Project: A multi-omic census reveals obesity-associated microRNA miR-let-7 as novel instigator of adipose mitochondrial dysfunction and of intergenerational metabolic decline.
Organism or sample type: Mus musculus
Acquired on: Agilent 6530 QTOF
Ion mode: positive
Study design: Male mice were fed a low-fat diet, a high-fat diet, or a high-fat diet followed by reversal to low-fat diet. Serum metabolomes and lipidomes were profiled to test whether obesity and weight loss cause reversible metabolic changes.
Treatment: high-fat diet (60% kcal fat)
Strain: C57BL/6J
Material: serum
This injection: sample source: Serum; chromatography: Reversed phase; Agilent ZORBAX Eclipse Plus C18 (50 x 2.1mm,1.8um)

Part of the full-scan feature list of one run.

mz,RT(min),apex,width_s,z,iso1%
563.080,4.60,1.7e3,1,-,-
305.037,4.60,1.2e3,2,-,-
42.034,4.60,7.4e2,2,-,-
301.022,4.61,3.9e3,2,-,-
226.107,4.61,3.8e3,3,-,-
579.048,4.61,2.7e3,2,-,-
204.125,4.61,2.5e3,3,-,-
488.270,4.61,2.2e3,2,-,-
77.039,4.61,2.1e3,2,-,-
179.512,4.61,2.1e3,2,-,-
358.009,4.61,1.7e3,3,-,-
569.092,4.61,1.6e3,1,-,-
493.226,4.61,1.2e3,1,-,-
183.102,4.61,1.1e3,4,-,-
333.034,4.61,1.1e3,3,-,-
345.155,4.61,1.1e3,3,-,-
167.015,4.61,8.9e2,4,-,-
419.313,4.61,8.3e2,10,-,-
225.113,4.61,4.0e3,2,-,-
316.988,4.61,3.5e3,2,1,16
130.010,4.61,1.7e3,6,-,-
733.897,4.61,1.4e3,2,2,77
308.151,4.61,1.3e3,2,-,-
203.129,4.61,8.8e2,1,-,-
194.136,4.61,8.8e2,3,-,-
239.091,4.61,6.9e2,4,-,-
326.159,4.62,3.1e3,2,-,-
714.348,4.62,1.6e3,2,1,41
61.008,4.62,1.3e3,13,-,-
692.371,4.62,1.2e3,1,-,-
167.109,4.62,8.8e2,2,-,-
693.363,4.62,7.2e2,2,-,-
128.107,4.62,7.0e2,2,-,-
104.108,4.63,7.5e2,12,-,-
534.323,4.63,6.7e2,2,-,-
172.098,4.63,1.0e3,1,-,-
223.989,4.63,9.1e2,14,-,-
657.366,4.64,1.1e3,2,-,-
843.403,4.64,9.9e2,2,-,-
627.321,4.64,9.7e2,2,-,-
102.128,4.64,9.5e2,13,-,-
154.968,4.64,7.5e2,5,-,-
622.363,4.65,2.2e3,2,-,-
295.119,4.65,1.7e3,3,-,-
453.347,4.65,1.4e3,3,-,-
475.324,4.65,1.0e3,2,-,-
627.975,4.65,4.1e3,2,3,73
952.448,4.65,1.8e3,2,2,107
123.115,4.65,8.9e2,5,-,-
416.246,4.65,7.8e2,2,-,-
351.123,4.65,7.0e2,2,-,-
81.071,4.66,2.0e3,3,-,-
453.341,4.66,9.4e2,3,-,-
195.992,4.66,8.9e2,10,-,-
159.004,4.66,8.4e2,3,-,-
346.222,4.66,6.7e2,1,-,-
632.341,4.66,1.6e3,2,-,-
449.181,4.66,1.6e3,2,-,-
532.296,4.66,1.3e3,2,-,-
327.166,4.66,7.6e2,2,-,-
963.445,4.66,6.6e2,2,-,-
304.213,4.67,3.8e3,2,-,-
136.051,4.67,1.1e3,9,-,-
130.051,4.67,8.7e2,2,-,-
145.045,4.67,8.6e2,5,-,-
76.040,4.68,3.5e3,2,-,-
190.033,4.68,8.9e2,10,-,-
90.008,4.68,6.9e2,3,-,-
1045.540,4.68,3.5e3,2,1,56
523.275,4.68,1.5e3,2,-,-
216.067,4.68,1.1e3,3,-,-
701.392,4.68,8.0e2,2,-,-
229.040,4.69,3.7e3,6,-,-
251.104,4.69,2.0e3,2,-,-
696.438,4.69,1.8e3,2,1,55
666.388,4.69,1.2e3,2,1,44
110.009,4.69,7.4e2,4,-,-
144.982,4.69,2.1e3,32,-,-
169.086,4.69,1.9e3,2,-,-
352.167,4.70,2.9e3,2,-,-
614.346,4.70,2.7e3,2,2,66
196.096,4.70,1.1e3,2,-,-
615.343,4.70,8.0e2,2,-,-
154.972,4.70,6.9e2,4,-,-
128.108,4.70,2.4e3,2,-,-
156.102,4.70,1.9e3,2,-,-
827.396,4.70,1.4e3,1,-,-
86.097,4.70,9.2e2,2,-,-
353.163,4.70,8.9e2,4,-,-
474.288,4.71,4.1e3,2,2,68
947.565,4.71,3.3e3,2,1,54
849.379,4.71,1.3e3,2,1,52
800.852,4.71,2.0e3,2,2,81
379.249,4.71,1.2e3,2,-,-
282.116,4.71,7.2e2,2,-,-
417.130,4.72,2.0e3,2,-,-
324.995,4.72,1.9e3,2,-,-
740.463,4.72,1.4e3,2,-,-
158.961,4.72,1.4e3,9,-,-
330.207,4.72,1.1e3,1,-,-
179.989,4.72,7.9e2,5,-,-
328.117,4.73,1.6e3,2,-,-
883.371,4.73,8.0e2,2,-,-
147.075,4.73,7.1e2,5,-,-
861.381,4.73,1.8e3,2,1,50
207.058,4.73,1.6e3,2,-,-
271.148,4.73,1.2e3,3,-,-
146.981,4.73,9.9e2,25,-,-
431.196,4.73,7.6e2,2,-,-
274.180,4.74,2.4e3,2,-,-
371.134,4.74,2.3e3,3,-,-
790.399,4.74,8.4e2,2,-,-
127.112,4.75,2.0e3,5,-,-
109.101,4.75,1.7e3,4,-,-
157.086,4.75,1.5e3,3,-,-
270.044,4.75,1.3e3,2,-,-
204.124,4.75,1.3e3,4,-,-
167.012,4.75,1.1e3,7,-,-
786.046,4.75,1.0e3,1,-,-
786.716,4.75,8.5e2,2,-,-
419.314,4.75,8.3e2,8,-,-
373.104,4.76,2.8e3,2,-,-
944.000,4.76,9.5e2,2,-,-
154.968,4.76,8.4e2,5,-,-
130.161,4.76,8.4e2,5,-,-
130.007,4.76,1.6e3,11,-,-
182.190,4.76,1.6e3,3,-,-
460.170,4.76,1.3e3,2,-,-
483.142,4.76,1.2e3,1,-,-
461.157,4.76,9.9e2,2,-,-
130.158,4.76,7.4e2,7,-,-
255.122,4.76,7.4e2,4,-,-
110.012,4.76,7.1e2,3,-,-
145.044,4.76,7.0e2,2,-,-
310.166,4.77,1.1e3,2,-,-
297.157,4.77,1.1e3,2,-,-
103.956,4.77,9.9e2,15,-,-
319.136,4.77,7.2e2,3,-,-
358.269,4.77,9.4e2,3,-,-
666.101,4.79,1.4e3,3,-,-
801.435,4.79,1.2e3,2,-,-
1011.138,4.79,1.2e3,2,-,-
378.023,4.79,1.1e3,2,-,-
98.985,4.79,7.0e2,7,-,-
180.006,4.79,6.7e2,2,-,-
1014.486,4.79,4.1e3,2,2,118
165.091,4.79,3.4e3,2,1,15
209.117,4.79,2.5e3,2,-,-
689.082,4.79,2.3e3,2,-,-
957.214,4.79,2.2e3,2,1,51
1017.148,4.79,1.6e3,2,1,61
943.231,4.79,1.5e3,2,1,51
1027.106,4.79,1.5e3,2,1,54
979.197,4.79,1.5e3,2,1,48
420.153,4.79,1.4e3,2,-,-
941.239,4.79,1.3e3,2,-,-
963.233,4.79,1.2e3,2,-,-
402.017,4.79,1.2e3,3,-,-
972.187,4.79,9.7e2,2,-,-
103.053,4.79,9.2e2,3,-,-
169.027,4.79,9.0e2,2,-,-
349.063,4.80,3.3e3,2,-,-
395.148,4.80,2.3e3,2,-,-
147.079,4.80,1.8e3,3,-,-
125.001,4.80,1.7e3,2,-,-
676.999,4.80,1.4e3,3,-,-
1025.482,4.80,1.2e3,2,2,99
352.063,4.80,1.0e3,3,-,-
319.079,4.80,9.2e2,2,-,-
352.149,4.80,6.6e2,2,-,-
121.140,4.80,3.5e3,9,-,-
173.026,4.80,3.4e3,3,2,20
377.060,4.80,1.6e3,2,-,-
1013.548,4.80,1.1e3,3,2,75
1001.188,4.80,1.1e3,2,-,-
677.320,4.80,9.2e2,3,-,-
172.134,4.80,6.8e2,3,-,-
280.121,4.81,9.6e2,1,-,-
811.241,4.81,9.5e2,4,-,-
1013.307,4.81,7.1e2,3,2,162
679.128,4.81,1.6e3,3,-,-
367.033,4.81,9.2e2,4,-,-
675.872,4.82,9.8e2,3,3,131
947.451,4.82,9.4e2,2,-,-
931.611,4.82,7.1e2,3,-,-
737.657,4.82,7.0e2,2,-,-
960.420,4.82,3.7e3,2,2,77
833.383,4.82,2.5e3,2,1,48
635.626,4.82,2.3e3,2,-,-
220.137,4.82,2.1e3,2,-,-
281.173,4.82,1.7e3,2,-,-
480.717,4.82,1.5e3,3,-,-
480.967,4.82,1.3e3,3,-,-
943.989,4.82,1.2e3,7,-,-
810.840,4.82,9.9e2,4,-,-
967.445,4.82,8.0e2,3,-,-
640.616,4.83,4.1e3,2,3,100
897.941,4.83,3.7e3,2,2,93
598.963,4.83,1.5e3,2,3,96
963.425,4.83,1.3e3,2,2,105
908.936,4.83,1.2e3,2,-,-
640.280,4.83,1.1e3,2,-,-
631.639,4.83,7.1e2,2,-,-
941.223,4.83,6.9e2,3,-,-
337.132,4.84,1.4e3,2,-,-
966.428,4.84,9.6e2,2,-,-
476.724,4.84,8.7e2,2,-,-
137.133,4.85,1.2e3,2,-,-
439.173,4.85,1.2e3,2,-,-
461.156,4.85,1.9e3,2,-,-
911.476,4.85,1.1e3,2,2,93
245.140,4.86,2.6e3,2,-,-
982.580,4.86,1.2e3,4,-,-
1045.845,4.86,1.2e3,2,-,-
983.334,4.86,3.9e3,3,-,-
983.190,4.86,3.6e3,3,-,-
208.099,4.86,2.8e3,2,-,-
819.073,4.86,2.0e3,2,3,77
860.546,4.86,1.4e3,2,-,-
655.667,4.86,1.3e3,2,-,-
274.182,4.86,8.9e2,1,-,-
120.080,4.86,7.5e2,2,-,-
788.930,4.86,6.6e2,2,-,-
983.771,4.87,3.5e3,2,-,-
354.154,4.88,3.1e3,2,-,-
983.751,4.88,2.6e3,2,-,-
116.071,4.88,2.6e3,2,-,-
965.033,4.88,1.0e3,3,-,-
646.778,4.89,8.3e2,2,-,-
202.144,4.89,7.6e2,1,-,-
605.365,4.89,1.0e3,1,-,-
304.192,4.90,3.2e3,2,-,-
981.613,4.90,2.5e3,2,-,-
981.753,4.90,1.8e3,2,-,-
461.154,4.90,1.6e3,2,-,-
745.197,4.90,2.9e3,2,1,32
174.113,4.90,2.8e3,3,-,-
392.253,4.90,1.2e3,2,-,-
755.150,4.91,9.9e2,3,1,37
77.040,4.91,9.2e2,2,-,-
723.214,4.91,1.3e3,3,-,-
125.001,4.91,7.6e2,2,-,-
165.092,4.92,9.3e2,2,-,-
247.109,4.93,1.7e3,2,-,-
981.198,4.94,9.3e2,3,-,-
81.070,4.94,8.1e2,3,-,-
137.133,4.95,1.7e3,3,-,-
968.504,4.97,1.1e3,3,-,-
461.156,4.97,1.6e3,2,-,-
968.698,4.97,1.5e3,2,-,-
807.255,4.97,7.9e2,2,-,-
968.306,4.98,9.2e2,2,-,-
807.085,4.98,7.2e2,2,-,-
304.177,4.98,1.9e3,2,-,-
326.158,4.98,1.6e3,2,-,-
455.084,5.00,1.2e3,4,-,-
855.229,5.00,6.6e2,4,-,-
827.234,5.01,3.0e3,2,-,-
77.039,5.01,1.6e3,3,-,-
165.091,5.01,1.2e3,2,-,-
169.027,5.01,1.1e3,2,-,-
843.205,5.01,3.9e3,2,1,43
449.066,5.01,2.6e3,3,1,30
337.164,5.01,1.0e3,4,-,-
217.053,5.01,8.9e2,3,-,-
209.116,5.01,8.5e2,2,-,-
125.000,5.02,2.4e3,3,-,-
225.038,5.02,1.2e3,2,-,-
549.205,5.02,1.7e3,4,-,-
440.115,5.02,1.5e3,4,-,-
846.034,5.02,1.1e3,2,-,-
423.698,5.02,7.7e2,2,-,-
865.187,5.02,7.6e2,2,-,-
867.370,5.03,2.0e3,3,1,52
846.241,5.03,1.1e3,2,-,-
527.222,5.03,6.6e2,4,-,-
673.228,5.04,7.4e2,4,-,-
100.076,5.05,1.6e3,9,-,-
505.182,5.05,1.6e3,2,-,-
116.071,5.05,6.7e2,1,-,-
141.957,5.06,7.2e2,2,-,-
122.056,5.07,1.8e3,6,-,-
930.261,5.07,1.8e3,2,-,-
260.162,5.07,1.1e3,2,-,-
499.112,5.07,1.3e3,3,-,-
247.053,5.07,9.1e2,2,-,-
493.094,5.08,3.0e3,3,1,22
98.983,5.08,6.6e2,3,-,-
931.255,5.08,2.6e3,2,-,-
125.000,5.08,2.3e3,3,-,-
915.284,5.08,1.6e3,2,1,46
77.039,5.08,1.3e3,2,-,-
169.025,5.08,1.1e3,3,-,-
939.276,5.08,1.0e3,2,-,-
121.140,5.08,8.6e2,3,-,-
330.131,5.09,3.0e3,2,1,26
165.093,5.09,1.1e3,2,-,-
137.131,5.09,1.1e3,2,-,-
972.693,5.10,7.8e2,2,-,-
970.707,5.11,2.2e3,3,-,-
970.134,5.11,1.4e3,2,3,121
969.149,5.12,1.0e3,2,-,-
968.362,5.13,1.8e3,3,3,131
506.427,5.14,1.3e3,2,-,-
269.063,5.14,7.4e2,2,-,-
500.226,5.15,2.1e3,2,-,-
1025.326,5.15,1.2e3,2,1,43
1019.309,5.15,7.7e2,2,-,-
537.117,5.16,2.3e3,3,1,35
543.136,5.17,1.9e3,3,1,24
238.141,5.17,6.7e2,2,-,-
185.116,5.19,1.7e3,2,-,-
107.071,5.19,8.5e2,2,-,-
77.039,5.19,6.9e2,5,-,-
536.761,5.19,2.5e3,2,2,54
124.999,5.19,1.6e3,7,-,-
291.077,5.19,1.3e3,2,-,-
283.093,5.19,1.2e3,3,-,-
288.217,5.19,8.8e2,3,-,-
581.145,5.20,4.0e3,2,1,24
587.162,5.21,3.3e3,3,-,-
417.134,5.21,9.2e2,4,-,-
143.033,5.22,1.6e3,8,-,-
305.104,5.23,1.5e3,2,-,-
313.091,5.23,9.5e2,2,-,-
631.189,5.24,4.1e3,3,-,-
625.171,5.24,2.0e3,2,-,-
617.223,5.24,1.9e3,2,-,-
633.186,5.25,8.5e2,2,-,-
144.982,5.26,1.1e3,3,-,-
675.215,5.27,2.7e3,2,1,27
1000.254,5.28,2.6e3,2,2,79
1005.505,5.28,9.2e2,3,-,-
1000.004,5.29,2.7e3,2,2,101
999.760,5.29,9.4e2,3,-,-
417.130,5.29,7.4e2,2,-,-
682.475,5.30,9.8e2,2,-,-
719.243,5.30,7.7e2,2,-,-
684.286,5.31,6.8e2,2,-,-
232.099,5.32,8.5e2,3,-,-
308.152,5.33,6.7e2,3,-,-
741.285,5.33,2.3e3,3,1,39
363.160,5.33,9.0e2,2,-,-
385.174,5.35,1.8e3,3,-,-
785.310,5.35,9.4e2,3,-,-
382.699,5.36,1.8e3,3,-,-
205.083,5.36,1.3e3,2,-,-
550.206,5.36,6.7e2,5,-,-
246.242,5.36,2.3e3,2,-,-
407.191,5.37,1.3e3,2,-,-
404.711,5.38,2.7e3,3,2,46
813.366,5.38,1.5e3,3,1,46
346.128,5.39,1.5e3,2,-,-
116.070,5.39,9.6e2,3,-,-
103.954,5.39,8.4e2,3,-,-
251.091,5.39,9.9e2,2,-,-
418.183,5.39,8.7e2,2,-,-
158.004,5.40,1.3e3,13,-,-
212.163,5.40,1.4e3,1,-,-
171.146,5.40,1.0e3,2,-,-
262.237,5.40,6.8e2,2,-,-
252.155,5.41,2.7e3,2,-,-
230.175,5.41,2.2e3,2,-,-
114.066,5.41,1.1e3,8,-,-
140.069,5.41,1.1e3,7,-,-
151.109,5.43,8.5e2,2,-,-
77.039,5.44,1.7e3,2,-,-
133.086,5.44,1.6e3,2,-,-
89.061,5.44,8.7e2,2,-,-
165.089,5.44,2.8e3,2,1,22
439.176,5.46,1.2e3,8,-,-
345.051,5.47,9.3e2,1,-,-
417.125,5.47,7.0e2,4,-,-
304.026,5.48,2.4e3,2,-,-
77.039,5.49,2.7e3,6,-,-
89.060,5.49,1.1e3,7,-,-
316.211,5.49,9.4e2,1,-,-
202.142,5.51,2.7e3,2,-,-
177.094,5.51,2.8e3,2,-,-
241.107,5.51,1.9e3,2,-,-
205.086,5.51,1.5e3,2,-,-
209.115,5.53,1.6e3,5,-,-
158.003,5.53,1.1e3,8,-,-
190.086,5.53,6.9e2,1,-,-
943.988,5.53,6.6e2,16,-,-
147.081,5.54,7.1e2,4,-,-
200.236,5.55,2.1e3,2,-,-
133.085,5.55,1.5e3,7,-,-
121.168,5.55,8.8e2,4,-,-
265.044,5.55,8.3e2,2,-,-
221.083,5.56,3.5e3,2,-,-
285.134,5.56,1.8e3,2,-,-
122.963,5.57,6.9e2,3,-,-
373.124,5.59,2.1e3,2,-,-
448.265,5.59,1.5e3,2,-,-
529.242,5.60,3.2e3,2,-,-
491.286,5.60,2.5e3,2,1,28
226.141,5.60,1.1e3,1,-,-
411.142,5.60,1.0e3,1,-,-
307.112,5.60,7.7e2,2,-,-
